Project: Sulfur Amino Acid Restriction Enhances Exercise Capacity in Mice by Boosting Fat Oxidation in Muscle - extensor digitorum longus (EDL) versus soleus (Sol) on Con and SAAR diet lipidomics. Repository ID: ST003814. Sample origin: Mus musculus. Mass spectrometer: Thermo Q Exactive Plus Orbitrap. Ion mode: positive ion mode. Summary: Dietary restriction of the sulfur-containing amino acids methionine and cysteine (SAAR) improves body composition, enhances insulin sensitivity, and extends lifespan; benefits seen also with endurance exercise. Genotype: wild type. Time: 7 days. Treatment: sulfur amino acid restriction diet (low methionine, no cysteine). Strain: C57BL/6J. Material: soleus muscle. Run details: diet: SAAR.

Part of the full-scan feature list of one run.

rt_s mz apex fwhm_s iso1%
772 885.546 8.3e4 7 -
773 909.546 3.5e5 11 60
773 933.546 1.6e5 9 46
773 931.527 9.6e4 10 -
774 887.564 4.7e5 10 43
774 627.534 3.9e5 10 50
774 800.519 3.0e5 10 49
774 584.524 1.1e5 14 -
774 385.345 1.1e5 20 -
774 594.581 1.0e5 42 -
774 752.519 9.8e4 16 -
776 425.377 7.4e4 30 -
777 649.401 5.1e5 10 49
777 828.553 4.2e5 14 57
777 666.428 1.9e5 10 50
777 736.505 1.6e5 10 -
777 780.568 1.6e5 9 51
777 623.312 1.3e5 9 -
777 338.284 1.0e5 10 -
777 474.111 8.4e4 9 -
777 748.506 7.8e4 6 -
777 722.489 7.0e4 9 -
779 768.532 3.6e5 17 -
779 679.448 3.6e5 11 53
779 752.537 2.6e5 10 58
779 388.354 2.4e5 9 24
779 796.563 2.4e5 17 54
779 767.556 2.3e5 11 -
779 790.247 2.2e5 10 68
779 472.113 1.7e5 10 -
779 791.511 1.6e5 10 67
779 471.105 1.5e5 9 -
779 409.403 1.4e5 41 -
779 775.517 1.3e5 10 65
779 761.501 1.2e5 7 -
779 777.496 1.1e5 18 -
779 355.320 1.1e5 13 -
779 724.507 1.0e5 7 -
779 753.496 9.5e4 6 -
779 813.561 8.7e4 17 -
779 701.432 7.8e4 6 -
780 369.336 2.3e5 10 -
780 830.771 7.2e4 40 -
782 858.524 2.8e5 16 54
782 418.331 1.5e5 9 40
782 407.351 1.0e5 9 -
782 469.365 1.0e5 9 -
783 478.368 1.9e5 9 44
783 880.507 1.2e5 13 47
783 812.541 1.2e5 18 52
783 930.601 1.0e5 20 -
783 788.542 1.0e5 14 -
783 676.303 9.6e4 7 -
784 718.537 9.2e4 6 -
786 747.707 3.6e5 13 48
786 724.728 2.5e5 13 -
786 810.765 1.9e5 8 65
786 689.644 1.8e5 7 -
786 717.424 9.9e4 16 -
786 512.503 8.5e4 20 -
787 782.546 6.4e5 10 53
787 725.555 6.1e5 11 42
787 710.712 5.8e5 11 49
787 647.642 4.7e5 10 41
787 794.547 4.1e5 10 42
787 618.226 3.9e5 10 20
787 824.780 2.1e5 8 60
787 644.466 2.1e5 8 48
787 798.764 2.0e5 11 57
787 769.534 1.9e5 17 -
787 812.558 1.7e5 11 -
787 744.260 1.1e5 8 -
787 838.795 1.1e5 10 -
789 826.534 5.5e5 13 54
789 837.573 1.5e5 8 -
789 740.500 1.5e5 20 -
789 856.589 9.5e4 6 -
789 610.576 9.1e4 14 -
790 736.491 1.3e5 6 -
790 889.578 8.6e4 7 -
790 524.540 7.6e4 6 -
791 816.717 5.7e5 25 56
791 685.055 2.3e5 8 47
791 851.589 1.0e5 7 -
791 834.564 1.0e5 6 -
791 579.534 8.6e4 11 -
793 716.664 4.7e5 18 68
793 795.707 4.0e5 14 65
793 723.579 3.0e5 8 52
793 786.505 2.0e5 14 52
793 906.605 1.7e5 11 72
793 846.753 1.6e5 11 -
793 812.722 1.6e5 14 67
793 886.796 8.3e4 13 -
793 839.562 7.6e4 13 -
793 856.546 6.7e4 7 -
794 386.341 3.8e5 13 40
794 686.200 2.3e5 7 50
794 589.460 2.0e5 11 -
794 814.775 1.9e5 15 51
